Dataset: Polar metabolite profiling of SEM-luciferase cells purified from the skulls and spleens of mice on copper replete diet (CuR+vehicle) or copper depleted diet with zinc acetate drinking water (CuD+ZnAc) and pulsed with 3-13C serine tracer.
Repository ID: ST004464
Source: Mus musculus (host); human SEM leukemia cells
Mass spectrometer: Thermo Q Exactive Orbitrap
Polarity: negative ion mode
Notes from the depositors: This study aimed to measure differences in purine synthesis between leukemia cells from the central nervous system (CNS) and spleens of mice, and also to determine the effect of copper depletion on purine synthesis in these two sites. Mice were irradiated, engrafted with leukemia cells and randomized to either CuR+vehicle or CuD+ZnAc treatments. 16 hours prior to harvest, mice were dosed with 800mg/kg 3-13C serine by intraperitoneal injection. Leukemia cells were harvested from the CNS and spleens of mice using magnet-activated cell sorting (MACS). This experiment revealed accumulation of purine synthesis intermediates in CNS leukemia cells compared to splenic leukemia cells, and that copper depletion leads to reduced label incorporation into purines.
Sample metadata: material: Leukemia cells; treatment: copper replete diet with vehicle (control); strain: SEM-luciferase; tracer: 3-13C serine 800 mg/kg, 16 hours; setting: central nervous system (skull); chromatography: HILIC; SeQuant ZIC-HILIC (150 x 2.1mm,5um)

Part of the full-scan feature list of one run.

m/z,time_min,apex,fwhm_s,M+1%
258.986,12.31,2.8e5,54,-
130.088,12.31,1.7e5,8,-
82.961,12.33,2.5e5,7,-
130.999,12.33,2.1e5,26,-
337.332,12.33,1.7e5,41,-
104.036,12.33,1.5e5,24,-
88.988,12.35,2.6e6,29,-
191.029,12.35,4.6e5,12,-
118.942,12.35,4.5e5,81,-
151.027,12.35,2.1e5,26,-
201.041,12.37,2.5e5,19,-
213.041,12.37,2.0e5,7,-
179.036,12.37,1.9e5,47,-
185.046,12.37,1.8e5,26,-
263.042,12.37,1.5e5,15,-
595.977,12.39,3.0e5,19,-
380.987,12.39,1.7e5,19,-
201.078,12.39,1.5e5,12,-
247.047,12.39,1.5e5,21,-
131.035,12.41,5.7e5,40,-
249.026,12.41,1.7e5,16,-
172.971,12.41,1.4e5,12,-
422.089,12.43,1.7e6,12,26
383.048,12.43,5.1e5,31,-
193.062,12.43,1.4e5,9,-
153.992,12.45,4.8e5,8,-
394.940,12.45,2.3e5,71,-
291.037,12.45,1.9e5,22,-
392.049,12.45,1.8e5,19,-
135.030,12.47,4.6e6,24,-
112.988,12.47,1.0e6,30,-
141.020,12.47,3.8e5,62,-
210.541,12.47,3.0e5,12,-
189.041,12.47,2.4e5,187,-
153.020,12.47,2.2e5,21,-
315.037,12.47,1.6e5,5,-
202.073,12.49,3.0e5,84,-
506.993,12.49,2.0e5,35,-
154.063,12.49,2.0e5,76,-
78.959,12.51,9.2e5,9,-
385.064,12.51,2.4e5,12,-
158.994,12.51,1.6e5,14,-
103.004,12.53,4.7e5,91,-
134.994,12.53,1.9e5,19,-
80.965,12.54,2.5e6,20,-
138.968,12.54,3.9e5,23,-
125.900,12.54,3.4e5,27,-
271.474,12.54,2.9e5,13,-
427.942,12.54,2.0e5,49,-
146.025,12.54,1.6e5,17,-
394.945,12.54,1.5e5,13,-
134.048,12.56,3.1e6,19,-
125.025,12.56,1.5e6,34,-
112.988,12.56,1.2e6,16,-
362.053,12.56,1.0e6,19,-
315.996,12.56,4.8e5,15,-
341.074,12.56,4.6e5,19,-
293.016,12.56,3.7e5,27,-
512.957,12.56,3.4e5,15,-
451.075,12.56,3.1e5,35,-
211.002,12.56,2.8e5,71,-
220.506,12.56,2.3e5,15,-
97.030,12.56,2.1e5,27,-
574.908,12.56,2.0e5,16,-
168.031,12.56,1.8e5,33,-
112.052,12.56,1.7e5,67,-
641.939,12.56,1.7e5,20,-
442.019,12.58,3.4e6,17,16
172.026,12.58,1.8e6,33,9
169.015,12.58,6.3e5,22,-
189.125,12.58,5.3e5,19,-
426.059,12.58,3.2e5,17,-
356.028,12.58,2.5e5,15,-
215.068,12.58,2.3e5,72,-
543.969,12.60,1.0e6,17,19
261.026,12.60,4.6e5,26,-
522.025,12.60,1.5e5,8,-
492.934,12.60,1.4e5,12,-
388.946,12.62,1.3e6,27,7
131.083,12.62,6.2e5,20,-
524.993,12.62,2.1e5,17,-
233.155,12.62,1.6e5,51,-
116.988,12.62,1.5e5,5,-
312.037,12.64,3.3e6,22,15
427.055,12.64,1.4e6,15,15
361.043,12.64,3.1e5,19,-
176.936,12.64,2.2e5,33,-
142.028,12.64,1.7e5,23,-
408.048,12.64,1.6e5,35,-
428.935,12.64,1.6e5,42,-
193.036,12.64,1.4e5,17,-
426.939,12.66,9.2e5,54,-
185.970,12.66,6.6e5,33,-
321.047,12.66,3.7e5,19,-
323.063,12.66,3.1e5,16,-
125.036,12.66,2.7e5,85,-
229.013,12.66,1.5e5,19,-
363.056,12.68,1.8e5,28,-
353.038,12.68,1.4e5,12,-
96.960,12.70,2.5e6,55,-
254.992,12.70,7.5e5,12,-
386.035,12.70,4.9e5,15,-
138.969,12.70,4.5e5,15,-
72.993,12.70,4.0e5,86,-
125.901,12.70,2.9e5,23,-
329.856,12.70,1.4e5,21,-
136.054,12.70,1.4e5,47,-
515.091,12.72,2.3e5,22,-
180.060,12.72,1.5e5,84,-
645.017,12.72,1.5e5,8,-
115.999,12.72,1.4e5,19,-
337.043,12.74,2.6e6,15,15
260.993,12.74,1.9e5,92,-
327.859,12.74,1.7e5,22,-
235.047,12.74,1.4e5,28,-
231.955,12.76,6.0e5,19,-
248.024,12.78,3.5e5,19,-
204.034,12.78,2.7e5,12,-
490.876,12.78,2.6e5,19,-
155.018,12.78,2.4e5,104,-
318.893,12.78,2.3e5,24,-
387.058,12.78,1.8e5,16,-
492.874,12.78,1.7e5,24,-
579.030,12.80,2.8e6,14,19
237.008,12.80,1.6e5,8,-
601.011,12.82,1.9e5,12,-
134.048,12.84,2.5e6,5,-
349.043,12.84,4.6e5,26,-
349.032,12.86,4.6e5,18,20
187.121,12.86,1.4e5,16,-
285.026,12.89,3.1e5,26,-
238.978,12.89,1.8e5,57,-
380.987,12.89,1.7e5,69,-
231.015,12.91,3.5e5,23,-
191.011,12.91,2.3e5,30,-
305.053,12.91,2.3e5,34,-
166.999,12.91,1.4e5,22,-
232.925,12.91,1.4e5,47,-
245.031,12.93,2.4e6,15,11
112.988,12.93,1.0e6,9,-
187.967,12.93,4.4e5,15,-
185.010,12.93,2.2e5,22,-
533.080,12.93,2.0e5,23,-
143.977,12.93,1.7e5,14,-
339.058,12.93,1.5e5,20,-
229.036,12.93,1.4e5,101,-
96.970,12.95,4.2e6,23,-
80.965,12.95,2.1e6,20,-
303.037,12.95,6.1e5,20,-
396.972,12.95,4.0e5,29,-
139.004,12.95,3.1e5,46,-
241.036,12.95,1.7e5,34,-
175.033,12.97,2.8e5,67,-
231.052,12.97,2.4e5,27,-
125.900,12.99,3.1e5,7,-
301.021,12.99,1.6e5,41,-
255.104,12.99,1.5e5,60,-
111.009,13.01,3.1e6,7,-
313.005,13.01,5.1e5,56,-
142.999,13.03,2.0e6,13,-
219.015,13.03,3.2e5,18,-
163.041,13.03,1.4e5,14,-
312.009,13.03,1.4e5,53,-
281.016,13.05,1.5e5,41,-
124.988,13.07,6.1e5,15,-
215.998,13.07,2.9e5,15,-
453.068,13.09,3.0e6,13,18
226.030,13.09,2.4e6,13,20
265.021,13.09,3.4e5,41,-
475.050,13.09,2.4e5,11,-
159.114,13.09,2.0e5,19,-
135.030,13.11,4.1e6,8,-
88.988,13.11,2.2e6,27,-
125.900,13.11,2.9e5,15,-
129.020,13.13,4.5e6,13,-
140.983,13.13,2.0e5,20,-
221.155,13.13,1.5e5,48,-
216.910,13.13,1.4e5,39,-
123.999,13.15,4.4e6,29,-
112.988,13.15,1.1e6,11,-
295.886,13.15,7.4e5,72,-
361.043,13.15,3.3e5,16,-
175.017,13.15,3.0e5,82,-
276.988,13.15,2.9e5,99,-
390.983,13.15,2.3e5,23,-
311.881,13.15,2.1e5,68,-
181.026,13.15,1.7e5,29,-
203.020,13.17,2.0e5,84,-
185.046,13.17,1.7e5,48,-
591.086,13.17,1.5e5,19,-
367.054,13.21,6.6e5,36,-
197.980,13.21,3.4e5,22,-
153.992,13.21,2.2e5,15,-
170.995,13.21,1.5e5,19,-
135.030,13.23,4.1e6,11,-
134.048,13.23,2.5e6,20,-
297.884,13.23,6.3e5,51,-
129.031,13.23,2.4e5,41,-
370.957,13.23,1.9e5,16,-
127.898,13.23,1.7e5,74,-
